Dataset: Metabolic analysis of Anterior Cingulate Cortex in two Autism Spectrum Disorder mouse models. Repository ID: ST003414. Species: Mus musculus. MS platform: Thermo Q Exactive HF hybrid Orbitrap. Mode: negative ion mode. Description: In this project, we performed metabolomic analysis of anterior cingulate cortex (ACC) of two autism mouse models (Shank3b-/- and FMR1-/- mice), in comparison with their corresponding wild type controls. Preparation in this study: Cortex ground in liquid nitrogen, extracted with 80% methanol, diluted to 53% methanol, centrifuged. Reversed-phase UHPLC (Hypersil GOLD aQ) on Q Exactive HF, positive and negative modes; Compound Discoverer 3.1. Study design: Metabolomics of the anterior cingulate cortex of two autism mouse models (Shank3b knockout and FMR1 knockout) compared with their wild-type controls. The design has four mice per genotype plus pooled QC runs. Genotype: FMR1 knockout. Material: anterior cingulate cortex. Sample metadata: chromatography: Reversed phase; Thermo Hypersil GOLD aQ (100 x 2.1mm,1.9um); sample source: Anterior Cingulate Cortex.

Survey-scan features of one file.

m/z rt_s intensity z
257.0877 79 9.5e5 -
255.1082 79 8.2e5 -
310.1265 79 8.2e5 -
188.0213 79 6.5e5 -
273.0617 79 6.3e5 -
474.0499 79 5.6e5 -
203.9952 79 5.5e5 -
224.0660 79 4.7e5 -
247.0636 79 4.4e5 -
271.0821 79 4.3e5 -
266.0767 79 4.0e5 -
340.0538 79 3.9e5 -
337.0543 79 3.8e5 -
315.0726 79 3.6e5 -
394.0046 79 3.3e5 -
280.1044 79 2.5e5 -
149.0461 79 2.2e5 -
547.0570 79 2.1e5 -
365.1175 79 1.3e6 -
632.1209 79 1.2e6 -
719.1442 79 1.1e6 -
250.0217 79 1.1e6 -
774.2195 79 9.8e5 -
257.0668 79 9.7e5 -
225.1000 79 9.3e5 -
703.1698 79 9.2e5 -
307.1146 79 8.9e5 -
659.0499 79 7.7e5 -
265.1035 79 7.6e5 -
323.0882 79 7.5e5 -
675.0240 79 7.3e5 -
419.0477 79 7.2e5 -
730.0986 79 7.1e5 -
199.0454 79 7.1e5 -
746.0732 79 6.9e5 -
588.0741 79 6.7e5 -
291.0072 79 6.5e5 -
435.0210 79 6.0e5 -
545.0982 79 5.9e5 -
664.0690 79 5.9e5 -
296.0871 79 5.5e5 -
801.1483 79 5.4e5 -
215.0194 79 5.2e5 -
465.0529 79 5.0e5 -
828.0778 79 4.7e5 -
447.1211 79 4.5e5 -
643.0755 79 4.2e5 -
714.1245 79 4.0e5 -
239.0664 79 3.7e5 -
844.0513 79 3.7e5 -
403.0737 79 3.3e5 -
353.0281 79 3.2e5 -
449.0790 79 3.2e5 -
812.1042 79 2.9e5 -
246.0036 79 2.9e5 -
690.9978 79 2.9e5 -
563.0313 79 2.8e5 -
595.0192 79 2.7e5 -
131.0598 79 2.7e5 -
399.0637 79 2.7e5 -
113.0249 79 2.3e5 -
296.0274 79 2.1e5 -
363.9731 79 2.0e5 -
312.0015 79 1.9e5 -
213.0631 79 1.7e5 -
240.0605 80 1.2e6 -
294.0694 80 1.2e6 -
226.0704 80 1.0e6 -
256.0351 80 9.6e5 -
351.1532 80 7.5e5 -
477.0420 80 6.9e5 -
593.0202 80 6.7e5 -
199.0229 80 6.5e5 -
247.0014 80 5.6e5 -
196.0233 80 5.2e5 -
379.0647 80 4.6e5 -
214.9972 80 4.2e5 -
493.0156 80 4.1e5 -
757.0279 80 4.0e5 -
376.0724 80 3.9e5 -
326.0616 80 3.4e5 -
773.0018 80 3.4e5 -
464.0594 80 3.3e5 -
481.0274 80 3.3e5 -
741.0536 80 3.1e5 -
342.1305 80 2.9e5 -
661.0482 80 2.2e5 -
204.9798 80 2.1e5 -
677.0222 80 1.9e5 -
588.0012 81 9.2e5 -
169.0125 81 8.1e5 -
521.9719 81 7.8e5 -
220.0834 81 6.0e5 -
572.0272 81 4.4e5 -
461.0683 81 4.1e5 -
463.0630 81 3.9e5 -
119.0354 81 3.6e5 -
491.9823 81 3.3e5 -
184.9863 81 3.3e5 -
619.9494 81 3.3e5 -
605.9746 81 2.9e5 -
152.0446 81 2.8e5 -
244.9745 81 2.7e5 -
476.0080 81 2.5e5 -
523.9703 81 2.4e5 -
236.0659 81 2.4e5 -
369.0439 81 2.3e5 -
409.9790 81 2.3e5 -
294.0379 81 2.2e5 -
603.9754 82 8.4e5 -
223.0831 82 8.4e5 -
685.9788 82 4.8e5 -
701.9523 82 4.1e5 -
670.0047 82 4.0e5 -
362.0515 82 3.8e5 -
392.0150 82 3.1e5 -
168.0187 82 3.1e5 -
489.9928 82 2.8e5 -
767.9832 82 2.3e5 -
347.9991 82 2.2e5 -
156.9828 82 1.7e5 -
366.9825 82 1.4e5 -
233.0310 83 1.2e6 -
142.9992 83 1.2e6 -
166.0185 83 9.7e5 -
145.0148 83 8.9e5 -
103.0405 83 5.5e5 -
185.0437 83 5.5e5 -
205.0359 83 5.2e5 -
173.0937 83 4.9e5 -
255.0129 83 4.6e5 -
171.0782 83 4.5e5 -
163.0618 83 4.3e5 -
455.0863 83 4.3e5 -
181.0128 83 3.2e5 -
141.0099 83 2.2e5 -
783.9570 83 2.1e5 -
228.1003 83 1.7e5 -
115.0041 83 1.6e5 -
174.0131 83 1.6e5 -
382.1016 83 1.0e6 -
178.0186 83 8.5e5 -
217.0836 83 6.0e5 -
196.9864 83 5.5e5 -
450.9675 83 4.9e5 -
212.0549 83 4.7e5 -
352.9902 83 4.6e5 -
269.1239 83 4.6e5 -
270.9872 83 4.5e5 -
285.0980 83 4.4e5 -
228.0860 83 4.0e5 -
368.9642 83 3.8e5 -
466.9412 83 3.6e5 -
156.9575 83 3.2e5 -
548.9426 83 2.5e5 -
434.9936 83 2.5e5 -
112.9885 83 2.5e5 -
156.9976 83 2.1e5 -
244.0600 83 1.9e5 -
423.0565 83 1.7e5 -
176.0445 83 1.5e5 -
143.9710 83 1.5e5 -
549.0397 83 1.3e5 -
362.9497 83 1.3e5 -
324.9532 83 1.2e5 -
812.8832 83 1.2e5 -
630.9041 84 1.2e6 1
598.9561 84 1.0e6 1
548.9004 84 8.6e5 1
712.9080 84 6.9e5 -
306.9823 84 6.8e5 -
394.0297 84 6.5e5 -
696.9338 84 6.2e5 1
492.0069 84 5.8e5 -
476.0332 84 5.6e5 -
338.9301 84 5.5e5 -
224.9790 84 5.2e5 -
582.9819 84 4.8e5 -
728.8816 84 4.6e5 -
485.0047 84 4.4e5 -
296.0527 84 4.4e5 -
378.0560 84 4.3e5 -
387.0271 84 4.0e5 -
255.1332 84 3.9e5 -
436.9080 84 3.8e5 -
646.8777 84 3.8e5 -
410.0039 84 3.7e5 -
330.8805 84 3.4e5 -
574.0096 84 3.1e5 -
486.9628 84 2.9e5 -
794.9123 84 2.9e5 -
589.9824 84 2.8e5 -
312.0267 84 2.8e5 -
584.9404 84 2.8e5 -
680.9595 84 2.8e5 -
209.0049 84 2.7e5 -
388.9854 84 2.7e5 -
616.8870 84 2.7e5 -
256.9664 84 2.6e5 -
714.9057 84 2.6e5 -
280.0786 84 2.5e5 -
730.8799 84 2.5e5 -
460.0592 84 2.4e5 -
240.9529 84 2.4e5 -
422.9312 84 2.2e5 -
671.9884 84 2.0e5 -
656.0137 84 1.8e5 -
648.8775 84 1.7e5 -
778.9367 84 1.7e5 -
252.0398 84 1.4e5 -
698.8924 84 1.4e5 -
362.0821 84 1.3e5 -
682.9568 84 1.3e5 -
744.8549 84 1.2e5 -
322.9562 85 8.5e5 -
420.9337 85 7.9e5 -
404.9595 85 6.3e5 -
490.9160 85 5.9e5 -
611.9099 85 4.6e5 -
502.9369 85 4.5e5 -
518.9106 85 4.1e5 -
408.9124 85 4.0e5 -
600.9140 85 3.4e5 -
654.8656 85 3.4e5 -
412.8839 85 3.4e5 -
810.8855 85 3.2e5 -
298.9324 85 2.9e5 -
278.9872 85 2.8e5 -
638.8913 85 2.4e5 -
588.8932 85 2.0e5 -
693.9142 85 1.9e5 1
510.8611 85 1.9e5 -
458.9679 85 1.8e5 -
540.9134 85 1.8e5 -
481.9845 85 1.7e5 -
494.8874 85 1.6e5 -
682.9180 85 1.6e5 -
826.8580 85 1.5e5 -
768.8162 85 1.5e5 -
360.9905 85 1.5e5 -
534.8855 85 1.4e5 -
834.8461 85 1.3e5 -
406.9568 85 1.2e5 -
380.0142 85 1.2e5 -
458.9106 85 1.2e5 -
529.9062 86 1.0e6 -
512.9341 86 9.0e5 -
497.9583 86 7.9e5 1
392.9384 86 6.9e5 -
227.1019 86 6.8e5 -
140.9863 86 6.3e5 -
243.0757 86 5.4e5 -
294.9612 86 5.2e5 -
376.9644 86 5.1e5 -
399.9807 86 4.8e5 -
474.9417 86 4.3e5 -
310.9351 86 4.2e5 -
141.0238 86 3.6e5 -
610.9119 86 3.4e5 -
141.0229 86 2.8e5 -
670.8392 86 2.8e5 -
556.8873 86 2.6e5 -
506.8896 86 2.5e5 -
531.9045 86 2.4e5 1
627.8840 86 2.4e5 -
572.8616 86 2.3e5 -
736.8694 86 2.1e5 -
572.9190 86 2.1e5 -
752.8433 86 2.1e5 -
396.9097 86 2.0e5 -
596.9349 86 1.9e5 -
145.0511 86 1.8e5 -
214.9062 86 1.7e5 -
492.9136 86 1.7e5 -
394.9363 86 1.5e5 -
708.8907 86 1.5e5 -
144.9737 86 1.5e5 -
432.8425 86 1.4e5 -
378.9230 86 1.4e5 -
556.9445 86 1.3e5 -
656.8634 86 1.3e5 -
520.9085 86 1.3e5 -
500.9158 86 1.2e5 -
480.9858 86 1.2e5 -
340.9283 86 1.2e5 -
430.9309 87 7.0e5 -
496.9604 87 4.4e5 -
594.9377 87 2.3e5 -
515.8908 87 2.2e5 -
709.8876 87 2.0e5 1
428.8578 87 2.0e5 -
483.9426 87 1.5e5 -
410.9106 87 1.3e5 -
692.9155 87 1.3e5 -
476.9000 87 1.2e5 -
672.8377 87 1.2e5 -
414.9570 88 8.5e5 -
528.9081 88 5.4e5 -
416.9527 88 3.7e5 1
595.9357 88 2.8e5 -
612.9090 88 2.4e5 1
628.8832 88 1.8e5 -
626.8861 88 1.8e5 -
376.9066 88 1.7e5 -
233.0111 88 1.7e5 -
530.9058 89 4.3e5 -
499.9167 89 3.1e5 -
417.9132 89 2.7e5 -
401.9389 89 2.0e5 -
398.9829 90 2.6e5 -
236.0390 90 1.7e5 -
278.9295 90 1.6e5 -
318.9739 90 3.1e5 -
270.0037 90 2.8e5 -
294.9039 90 1.3e5 -
400.9412 90 1.3e5 -
316.9796 91 9.0e5 -
334.9485 91 5.9e5 -
303.9617 91 1.7e5 -
292.0343 91 1.7e5 -
498.9190 91 1.6e5 -
118.9272 92 1.5e5 -
607.8915 92 1.3e5 -
319.9356 93 2.1e5 -
141.0112 93 1.4e5 -
467.8952 93 1.5e5 -
222.1353 94 6.7e5 -
318.9381 94 1.7e5 -
193.0234 94 3.7e5 -
141.0492 94 1.5e5 -
235.9880 94 1.5e5 -
608.8895 94 1.3e5 -
213.9089 95 2.4e5 -
335.9494 95 1.6e5 -
235.0392 95 1.5e5 -
208.9977 95 1.3e5 -
451.0912 95 3.7e5 1
223.0340 95 1.5e5 -
346.0716 95 1.3e5 -
261.0036 96 2.2e5 -
483.1176 96 1.9e5 -
302.9640 96 1.2e5 -
419.0647 96 3.2e5 1
245.0298 96 2.1e5 -
322.0586 96 2.0e5 -
510.9115 96 1.2e5 -
509.9139 97 1.2e5 -
112.9860 98 5.0e5 -
235.9078 98 2.5e5 -
234.9105 98 1.5e5 -
236.0430 98 1.5e5 -
235.9049 98 1.6e5 -
210.9456 99 1.7e5 -
321.0608 100 1.2e5 -
111.0002 100 1.3e5 -
246.0213 101 6.6e5 1
230.0474 101 6.2e5 1
235.9116 101 2.1e5 -
335.0517 101 1.4e5 -
234.9142 101 1.2e5 -
232.0057 101 1.2e5 -
116.9310 102 1.5e5 -
215.0104 102 5.3e5 1
116.9058 102 1.7e5 -
212.9110 102 1.3e5 -
346.0566 102 8.1e5 -
287.9806 103 1.9e5 -
235.9881 103 1.8e5 -
116.9214 103 4.4e5 -
263.9852 103 1.9e5 -
324.0065 104 6.0e5 -
150.0400 104 2.7e5 -
286.9826 104 1.4e5 -
210.0082 104 4.3e5 -
264.9829 104 3.1e5 -
235.9861 105 1.6e5 -
235.9053 105 1.9e5 -
310.9884 105 1.5e5 -
236.0403 105 2.6e5 -
116.9522 105 2.0e5 -
235.0420 105 1.5e5 -
326.0006 106 2.1e5 -
116.9068 106 2.0e5 -
236.0373 108 2.4e5 -
235.9063 108 2.3e5 -
116.9509 108 2.1e5 -
235.0388 108 1.5e5 -
116.9055 109 2.2e5 -
235.9091 109 2.7e5 -
290.0437 109 2.1e5 -
235.9881 109 2.0e5 -
234.9106 109 1.7e5 -
234.9901 109 1.3e5 -
469.1017 109 3.3e5 1
236.0427 110 2.1e5 -
234.9873 110 1.5e5 -
281.2492 110 8.4e5 -
283.0692 111 1.3e5 -
278.0443 111 2.4e5 1
218.0230 111 2.4e5 -
